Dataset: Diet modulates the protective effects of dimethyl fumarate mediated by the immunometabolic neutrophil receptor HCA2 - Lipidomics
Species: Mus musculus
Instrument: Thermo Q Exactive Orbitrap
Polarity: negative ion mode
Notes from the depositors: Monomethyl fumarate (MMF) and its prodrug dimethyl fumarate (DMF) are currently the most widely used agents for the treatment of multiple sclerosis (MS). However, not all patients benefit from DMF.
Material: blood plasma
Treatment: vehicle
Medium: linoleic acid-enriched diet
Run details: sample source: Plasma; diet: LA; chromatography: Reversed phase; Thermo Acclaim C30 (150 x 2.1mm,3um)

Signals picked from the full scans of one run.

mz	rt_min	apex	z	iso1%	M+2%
472.348	5.33	9.5e4	-	-	-
548.410	5.33	9.0e4	1	33	-
608.431	5.33	8.6e4	1	30	-
1507.824	5.33	8.1e4	-	-	-
1328.733	5.33	7.4e4	1	61	-
610.411	5.33	7.2e4	1	38	-
790.495	5.33	6.9e4	1	43	-
550.389	5.33	5.3e4	1	46	-
739.498	5.33	4.9e4	-	-	-
469.782	5.33	4.4e4	-	-	-
620.458	5.33	4.1e4	-	-	-
492.347	5.36	1.9e5	-	-	-
582.416	5.36	1.6e5	1	37	-
707.500	5.36	1.1e5	-	-	-
689.443	5.36	7.3e4	1	35	-
647.479	5.36	6.4e4	1	27	-
522.394	5.41	1.9e5	1	29	-
422.308	5.41	9.3e4	1	39	-
446.332	5.41	5.5e4	-	-	-
509.332	5.45	1.9e5	1	33	-
1360.763	5.45	1.1e5	1	76	-
589.435	5.45	7.4e4	-	-	-
1233.700	5.45	5.4e4	-	-	-
779.475	5.45	4.2e4	1	38	-
1053.636	5.45	4.0e4	1	45	-
829.491	5.48	4.3e4	1	52	-
720.462	5.48	4.0e4	1	41	-
706.514	5.50	2.4e5	1	36	11
494.363	5.50	2.4e5	1	27	-
480.311	5.50	9.2e4	1	28	-
463.323	5.50	5.7e4	1	29	-
527.433	5.50	4.3e4	-	-	-
660.508	5.52	3.1e5	1	40	10
696.485	5.52	8.2e4	1	43	108
788.548	5.52	6.0e4	-	-	-
750.540	5.52	4.7e4	1	48	-
774.502	5.52	4.7e4	1	49	-
427.323	5.55	7.3e4	1	28	-
656.887	5.55	5.5e4	-	-	-
632.925	5.55	4.5e4	-	-	-
734.506	5.57	2.0e5	1	48	-
1345.711	5.57	1.1e5	1	66	-
1414.704	5.57	6.0e4	-	-	-
1277.725	5.61	4.0e5	1	65	-
1231.719	5.61	1.6e5	1	69	-
860.570	5.61	5.6e4	-	-	-
477.397	5.61	4.2e4	-	-	-
673.395	5.69	7.5e5	1	41	-
493.336	5.69	7.5e5	-	-	-
963.454	5.69	4.2e5	-	-	-
510.373	5.69	2.7e5	-	-	-
735.531	5.69	2.3e5	-	-	-
830.523	5.69	1.8e5	-	-	-
759.491	5.73	8.4e5	1	45	-
827.479	5.73	6.0e5	1	57	-
895.467	5.73	4.7e5	1	34	-
848.534	5.73	4.1e5	-	-	-
634.472	5.73	1.7e5	-	-	-
460.331	5.73	1.4e5	-	-	-
1008.471	5.78	7.9e5	1	74	-
1076.457	5.78	4.7e5	1	57	-
704.496	5.78	4.3e5	-	-	-
546.420	5.78	4.3e5	-	-	-
821.496	5.78	3.3e5	1	61	-
1031.442	5.78	3.1e5	-	-	-
576.431	5.78	3.1e5	-	-	-
871.517	5.78	2.9e5	-	-	-
708.490	5.78	2.9e5	-	-	-
588.432	5.78	2.8e5	-	-	-
820.571	5.78	2.3e5	-	-	-
588.899	5.78	1.8e5	-	-	-
300.005	5.78	1.0e5	-	-	-
657.498	5.83	8.8e5	-	-	-
409.311	5.83	8.7e5	-	-	-
283.264	5.83	7.0e5	-	-	-
590.447	5.83	6.8e5	1	38	-
572.436	5.83	6.1e5	-	-	-
762.455	5.83	4.7e5	-	-	-
293.176	5.83	4.5e5	-	-	-
710.478	5.83	4.5e5	-	-	-
650.440	5.83	4.4e5	-	-	-
590.420	5.83	4.3e5	-	-	-
315.042	5.83	4.2e5	-	-	-
830.443	5.83	4.0e5	-	-	-
325.184	5.83	3.8e5	-	-	-
898.431	5.83	3.4e5	-	-	-
453.395	5.83	3.2e5	-	-	-
361.164	5.83	3.1e5	-	-	-
553.448	5.83	3.0e5	-	-	-
441.089	5.83	1.7e5	-	-	-
853.495	5.83	1.7e5	-	-	-
501.394	5.83	1.6e5	-	-	-
921.482	5.83	1.4e5	-	-	-
339.200	5.83	1.4e5	-	-	-
475.378	5.83	1.2e5	-	-	-
780.546	5.88	6.1e5	1	40	-
624.426	5.92	7.1e5	1	31	-
564.404	5.92	5.7e5	1	35	-
971.626	5.92	9.1e4	-	-	-
661.466	5.92	8.4e4	-	-	-
964.364	5.92	5.2e4	-	-	-
720.484	5.97	5.0e5	1	46	-
459.328	5.97	2.6e5	-	-	-
619.423	5.97	1.2e5	1	41	-
593.406	5.97	1.1e5	-	-	-
692.415	5.97	9.2e4	-	-	-
860.568	5.97	8.3e4	1	60	-
1099.677	5.97	7.3e4	-	-	-
1053.671	5.97	6.5e4	1	50	-
1139.673	5.97	6.4e4	1	56	-
924.447	5.97	3.9e4	-	-	-
770.500	6.01	3.9e5	1	46	-
1213.707	6.01	5.8e4	-	-	-
736.493	6.01	4.8e4	1	44	-
1368.766	6.05	2.5e5	1	68	34
688.503	6.05	2.1e5	1	35	-
642.497	6.05	2.0e5	1	38	-
594.394	6.05	6.6e4	1	45	-
732.529	6.05	6.1e4	-	-	-
678.473	6.05	5.6e4	-	-	-
1436.755	6.05	4.4e4	1	73	-
602.447	6.08	9.4e5	1	38	-
536.389	6.08	4.3e5	1	34	6
655.423	6.08	2.9e5	1	39	-
806.563	6.08	1.7e5	1	49	-
490.358	6.08	1.4e5	1	48	-
604.377	6.08	1.1e5	1	35	-
672.364	6.08	3.9e4	-	-	-
778.532	6.10	1.9e5	1	46	-
1253.773	6.10	8.3e4	1	76	27
1205.754	6.10	4.5e4	-	-	-
640.369	6.10	4.2e4	-	-	-
590.447	6.14	7.1e5	1	35	6
691.458	6.14	1.6e5	1	39	-
628.424	6.14	5.6e4	-	-	-
750.483	6.14	4.5e4	-	-	-
693.521	6.17	2.8e5	1	43	11
842.557	6.17	2.3e5	1	47	-
633.499	6.17	2.2e5	1	43	11
848.535	6.17	1.7e5	1	54	-
1018.450	6.17	9.0e4	1	51	-
916.523	6.17	6.9e4	-	-	-
1086.436	6.17	6.4e4	1	63	-
761.509	6.17	5.7e4	-	-	-
866.556	6.17	5.3e4	-	-	-
1154.424	6.17	5.3e4	-	-	-
984.510	6.17	4.9e4	-	-	-
1052.499	6.17	4.0e4	-	-	-
686.478	6.21	4.4e5	1	40	-
814.488	6.21	1.6e5	1	45	25
882.475	6.21	1.5e5	1	53	13
950.463	6.21	1.0e5	1	52	-
660.507	6.21	7.6e4	-	-	-
1550.845	6.21	7.3e4	1	84	51
854.493	6.21	3.9e4	-	-	-
1472.810	6.21	3.9e4	-	-	-
705.520	6.23	7.2e5	1	45	11
841.500	6.23	9.6e4	1	47	-
909.484	6.23	7.9e4	1	41	-
820.572	6.23	7.7e4	-	-	-
821.446	6.23	6.9e4	-	-	-
977.472	6.23	6.5e4	-	-	-
1223.763	6.23	3.9e4	1	77	-
753.457	6.26	5.7e5	1	37	11
645.499	6.26	4.0e5	1	39	7
737.548	6.26	1.4e5	1	40	-
818.558	6.26	1.2e5	1	50	-
672.450	6.26	9.4e4	1	42	-
899.507	6.26	7.0e4	1	48	-
677.525	6.26	6.1e4	-	-	-
1004.190	6.26	5.7e4	1	90	-
740.439	6.26	5.2e4	1	30	-
868.463	6.26	5.1e4	-	-	-
774.512	6.26	4.9e4	-	-	-
901.548	6.26	4.7e4	-	-	-
1344.765	6.26	4.5e4	-	-	-
889.433	6.26	4.5e4	-	-	-
672.507	6.26	4.4e4	-	-	-
876.414	6.26	3.9e4	-	-	-
1243.718	6.30	1.1e5	1	65	39
1339.705	6.30	9.9e4	1	68	34
850.592	6.30	5.7e4	1	58	-
896.597	6.30	4.7e4	1	71	-
743.537	6.30	4.2e4	-	-	-
586.452	6.32	2.5e5	1	44	-
1135.707	6.32	7.7e4	1	80	22
1737.929	6.32	5.3e4	1	72	-
949.523	6.32	4.9e4	1	75	-
891.466	6.32	4.1e4	-	-	-
779.473	6.35	6.1e5	1	43	12
818.525	6.35	2.3e5	1	47	-
479.411	6.35	1.5e5	-	-	-
817.504	6.35	9.7e4	-	-	-
886.513	6.35	8.9e4	1	51	-
847.461	6.35	7.6e4	1	51	-
648.488	6.35	6.1e4	1	42	-
628.463	6.35	4.3e4	1	50	-
740.510	6.38	3.7e5	1	46	37
1534.848	6.38	3.6e5	1	82	46
794.565	6.38	1.5e5	1	54	-
